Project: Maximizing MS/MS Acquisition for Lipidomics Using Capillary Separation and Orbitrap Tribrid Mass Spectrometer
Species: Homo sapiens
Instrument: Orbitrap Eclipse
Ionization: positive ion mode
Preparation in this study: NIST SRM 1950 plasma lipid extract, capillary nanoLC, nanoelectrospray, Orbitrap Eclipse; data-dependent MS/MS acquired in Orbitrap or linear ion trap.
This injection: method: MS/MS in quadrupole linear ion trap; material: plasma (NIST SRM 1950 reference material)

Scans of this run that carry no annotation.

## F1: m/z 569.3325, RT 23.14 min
513.3800 100 / 405.1790 75 / 487.2180 49 / 323.0620 38 / 457.3540 28 / 489.2260 27 / 407.0960 18 / 337.0481 15 / 339.0700 13 / 421.1430 13 / 254.9541 12 / 325.0201 6 / 369.3390 6 / 419.1840 5

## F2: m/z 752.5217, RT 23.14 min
184.0591 100 / 569.5570 92 / 693.4730 47 / 147.0401 42 / 547.4800 23 / 86.0811 16 / 547.9870 2 / 95.0750 2 / 125.1011 2 / 80.9010 2 / 438.8711 2 / 123.0570 2 / 341.3270 2 / 479.4790 1

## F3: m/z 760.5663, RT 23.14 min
184.0551 100 / 186.0020 19 / 185.0621 18 / 86.1220 5 / 187.0570 4 / 577.5650 3 / 619.4150 2 / 282.1860 1 / 239.1741 1

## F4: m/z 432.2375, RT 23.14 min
119.1421 100 / 135.0681 35 / 167.0331 24 / 168.0470 8 / 376.2360 6 / 166.1020 6 / 129.0110 5 / 56.9960 5 / 68.9390 5 / 85.0610 4 / 361.9330 4 / 165.0430 4 / 281.0860 3 / 111.0121 3

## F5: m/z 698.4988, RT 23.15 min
262.3210 100 / 119.0760 74 / 239.1150 45 / 221.0170 34 / 225.0880 33 / 295.1411 29 / 518.4380 26 / 369.0820 24 / 299.1230 22 / 515.4860 20 / 148.9581 19 / 639.4490 13 / 500.5500 13 / 166.9151 10

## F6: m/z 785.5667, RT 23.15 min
184.0470 100 / 185.0181 31 / 186.0670 25 / 86.0900 7 / 187.1181 5 / 602.4160 2 / 124.9830 2 / 146.8740 1 / 188.0840 1

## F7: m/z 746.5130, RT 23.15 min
184.1140 100 / 359.2380 58 / 622.5200 41 / 388.2760 34 / 361.2510 27 / 146.9670 24 / 81.0260 17 / 145.0700 13 / 129.0680 13 / 185.1390 13 / 600.5150 13 / 66.9850 12 / 119.0240 12 / 133.1261 11

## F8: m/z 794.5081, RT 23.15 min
184.0670 100 / 735.4340 14 / 86.0730 9 / 162.9310 6 / 185.1000 5 / 198.0680 2 / 310.1931 2 / 124.9370 2 / 611.6540 1 / 573.4120 1 / 611.3361 1

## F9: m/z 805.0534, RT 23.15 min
183.9700 100 / 622.5560 47 / 746.4490 20 / 621.4980 14 / 267.1670 13 / 146.9200 12 / 745.4520 11 / 600.4370 10 / 619.5550 8 / 86.0180 7 / 185.0880 7 / 620.3921 6 / 87.0670 4 / 227.2370 4

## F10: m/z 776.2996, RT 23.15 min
183.9630 100 / 475.9861 85 / 519.9970 58 / 593.5030 29 / 510.9200 19 / 716.0270 15 / 426.8020 15 / 758.3130 12 / 468.8360 12 / 578.9951 11 / 294.2850 10 / 483.7740 9 / 86.0530 9 / 384.6660 8

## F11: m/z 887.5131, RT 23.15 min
619.5260 100 / 802.6271 62 / 743.5240 51 / 627.6010 14 / 146.9440 12 / 441.4180 12 / 597.5161 11 / 340.1841 11 / 86.0890 9 / 339.2860 8 / 184.1200 8 / 83.0530 7 / 620.1490 6 / 95.0550 5

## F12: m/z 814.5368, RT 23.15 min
184.0831 100 / 631.4901 15 / 673.6150 8 / 755.5250 7 / 185.0190 6 / 124.9860 3 / 387.2800 2 / 796.5740 2 / 609.3790 2 / 224.1010 2 / 93.0140 2 / 305.9350 2 / 197.0271 2 / 133.0730 2
